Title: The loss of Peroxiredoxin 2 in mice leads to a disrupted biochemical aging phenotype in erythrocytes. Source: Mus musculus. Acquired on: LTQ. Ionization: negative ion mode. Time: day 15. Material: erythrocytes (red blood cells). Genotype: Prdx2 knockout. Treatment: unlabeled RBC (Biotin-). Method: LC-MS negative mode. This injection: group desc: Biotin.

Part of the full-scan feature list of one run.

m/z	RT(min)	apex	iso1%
330.6	5.22	2.5e4	-
367.3	5.22	1.8e4	-
343.2	5.22	1.7e4	33
319.4	5.23	8.7e4	22
480.0	5.23	1.3e4	-
646.1	5.24	2.8e5	39
632.1	5.24	6.0e4	38
322.5	5.24	4.7e4	35
315.5	5.24	3.0e4	-
644.1	5.24	2.0e4	-
106.8	5.25	1.1e5	-
269.3	5.25	2.4e4	-
474.6	5.25	1.7e4	41
456.6	5.25	3.3e5	23
412.9	5.25	6.7e4	27
395.3	5.25	2.7e4	-
859.3	5.25	1.7e4	-
826.6	5.25	1.4e4	-
488.4	5.25	1.3e4	-
397.3	5.26	1.6e4	-
297.2	5.27	5.4e4	-
265.2	5.27	4.3e4	18
250.4	5.27	2.0e4	-
296.5	5.28	2.6e4	-
225.2	5.28	2.6e4	-
858.9	5.28	1.7e4	-
339.4	5.28	1.5e4	-
213.2	5.29	4.5e7	13
426.8	5.29	4.6e6	19
273.9	5.29	4.1e4	-
272.8	5.29	3.9e4	-
439.4	5.29	3.4e4	32
341.2	5.29	3.0e4	-
399.2	5.29	2.0e4	-
449.4	5.29	2.0e4	-
232.3	5.29	1.9e4	-
267.2	5.29	1.8e4	-
400.1	5.29	1.7e4	-
307.2	5.29	1.7e4	-
285.2	5.29	1.6e4	-
700.7	5.29	1.5e4	-
469.3	5.29	1.5e4	-
365.2	5.29	1.5e4	-
766.5	5.29	1.4e4	61
426.1	5.30	3.9e5	-
258.9	5.30	2.8e5	14
846.2	5.30	5.1e4	-
403.4	5.30	3.7e4	-
409.3	5.30	3.3e4	25
776.0	5.30	2.6e4	72
998.5	5.30	2.5e4	-
275.0	5.30	2.2e4	-
310.5	5.30	2.1e4	-
834.0	5.30	1.7e4	-
328.3	5.30	1.7e4	-
777.9	5.30	1.7e4	-
421.2	5.30	1.6e4	-
371.2	5.30	1.6e4	-
272.3	5.30	1.5e4	-
450.6	5.30	1.4e4	-
866.1	5.30	1.4e4	69
996.6	5.30	1.4e4	-
868.1	5.30	1.4e4	-
277.2	5.30	7.2e4	19
299.4	5.30	6.5e4	-
338.8	5.30	6.2e4	-
844.1	5.30	3.8e4	55
280.4	5.30	1.3e4	-
359.2	5.31	2.0e4	-
241.2	5.31	1.4e4	-
385.1	5.32	4.7e4	23
311.3	5.32	1.3e5	23
372.8	5.32	4.5e4	17
324.3	5.33	1.5e4	-
239.4	5.34	2.0e4	20
321.3	5.34	2.7e4	-
313.3	5.34	2.3e4	-
880.0	5.34	1.5e4	-
192.3	5.34	1.3e4	-
254.4	5.35	1.8e7	15
253.6	5.35	7.4e6	-
252.6	5.35	1.6e6	-
509.3	5.35	1.1e6	28
508.3	5.35	7.8e5	-
507.3	5.35	3.0e5	-
300.2	5.35	1.2e5	-
506.5	5.35	1.2e5	-
250.5	5.35	7.4e4	-
299.3	5.35	5.1e4	-
481.6	5.35	4.5e4	38
315.2	5.35	4.3e4	-
505.5	5.35	3.0e4	-
834.9	5.35	2.7e4	-
314.2	5.35	2.5e4	-
285.2	5.35	2.4e4	-
298.3	5.35	1.6e4	-
375.2	5.35	1.4e4	28
833.1	5.35	1.4e4	-
251.4	5.36	1.5e5	-
291.3	5.36	4.7e4	32
